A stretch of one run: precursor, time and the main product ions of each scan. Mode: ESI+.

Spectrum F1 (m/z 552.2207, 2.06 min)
184.0739:10 | 455.1373:100 | 478.3359:5 | 496.3347:31 | 511.1979:97 | 534.2784:4 | 535.2914:9

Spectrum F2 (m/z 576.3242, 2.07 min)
88.1130:14 | 119.0850:10 | 133.0660:2 | 263.1275:4 | 307.1244:1 | 397.2046:4 | 411.1838:2 | 531.2776:26 | 576.3285:100

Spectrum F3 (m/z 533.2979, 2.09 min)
104.1028:5 | 119.0845:100 | 120.0882:54 | 121.0917:7 | 133.0642:16 | 134.0645:11 | 135.0710:5 | 235.1486:7 | 237.1633:22 | 238.1619:8 | 263.1305:11 | 264.1245:14 | 307.1161:7 | 308.1195:8 | 309.1288:12 | 397.1862:13 | 398.1905:9 | 399.2037:21 | 399.2183:8 | 412.1800:5 | 413.1911:8 | 474.2659:66

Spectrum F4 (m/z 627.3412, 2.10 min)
97.0755:23 | 119.0186:1 | 139.1176:6 | 301.1394:4 | 375.1917:3 | 564.4648:2 | 567.2347:4 | 592.4755:2 | 610.4522:1 | 610.4819:2 | 627.3443:100

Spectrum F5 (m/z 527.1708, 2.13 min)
184.0721:5 | 186.0768:4 | 223.0502:8 | 224.0587:4 | 327.2084:6 | 398.0622:5 | 453.1224:5 | 454.1261:14 | 471.1123:15 | 509.1766:9 | 510.1886:86 | 510.4137:8 | 527.1735:100

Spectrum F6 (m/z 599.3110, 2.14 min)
69.0459:6 | 111.0908:7 | 119.0831:14 | 133.0672:3 | 163.1112:2 | 219.1704:4 | 263.1184:2 | 263.1368:4 | 307.1172:4 | 321.2433:2 | 397.1943:2 | 397.2092:5 | 411.1796:1 | 531.2642:35 | 582.2446:3 | 582.2639:3 | 599.3122:100

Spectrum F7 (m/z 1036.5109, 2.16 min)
397.2004:5 | 531.2744:100 | 548.2996:48 | 1036.5072:48

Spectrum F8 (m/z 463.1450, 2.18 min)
59.0627:7 | 207.0367:44 | 223.0717:42 | 266.9953:8 | 281.0523:100 | 297.0756:61 | 297.0964:4 | 301.1475:8 | 355.0695:22

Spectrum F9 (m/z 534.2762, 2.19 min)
104.1081:10 | 119.0839:23 | 120.0830:6 | 120.0928:18 | 133.0629:15 | 135.0756:14 | 219.1170:5 | 237.1606:4 | 238.1675:8 | 279.1131:8 | 298.1168:9 | 309.1344:5 | 377.0938:27 | 414.2036:6 | 433.1442:29 | 433.1618:100 | 517.3925:8

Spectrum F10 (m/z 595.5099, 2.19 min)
185.1239:10 | 277.2169:8 | 279.2366:17 | 316.2135:10 | 317.1124:34 | 317.1855:4 | 391.3606:6 | 405.3829:28 | 419.3830:6 | 435.3468:13 | 535.1693:6 | 535.3105:26 | 535.3676:6 | 537.2938:6 | 541.4746:10 | 559.4709:64 | 559.5034:6 | 560.4671:48 | 577.4845:100 | 577.5085:14 | 578.4629:4 | 578.4867:9

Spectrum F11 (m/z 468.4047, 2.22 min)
123.1179:5 | 177.1189:6 | 283.1700:10 | 391.3408:5 | 391.3595:14 | 397.3468:17 | 405.3682:18 | 415.3571:100 | 433.2831:4 | 433.3720:73 | 451.3788:56 | 468.4014:66

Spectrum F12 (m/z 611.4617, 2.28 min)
184.0726:8 | 279.2296:12 | 280.2369:10 | 295.1924:92 | 313.2116:5 | 355.2200:11 | 506.3664:5 | 524.3707:96 | 551.4332:100 | 558.4614:20 | 576.4685:51 | 594.4817:51

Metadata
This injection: run type: pooled QC; method: positive mode QTOF
Data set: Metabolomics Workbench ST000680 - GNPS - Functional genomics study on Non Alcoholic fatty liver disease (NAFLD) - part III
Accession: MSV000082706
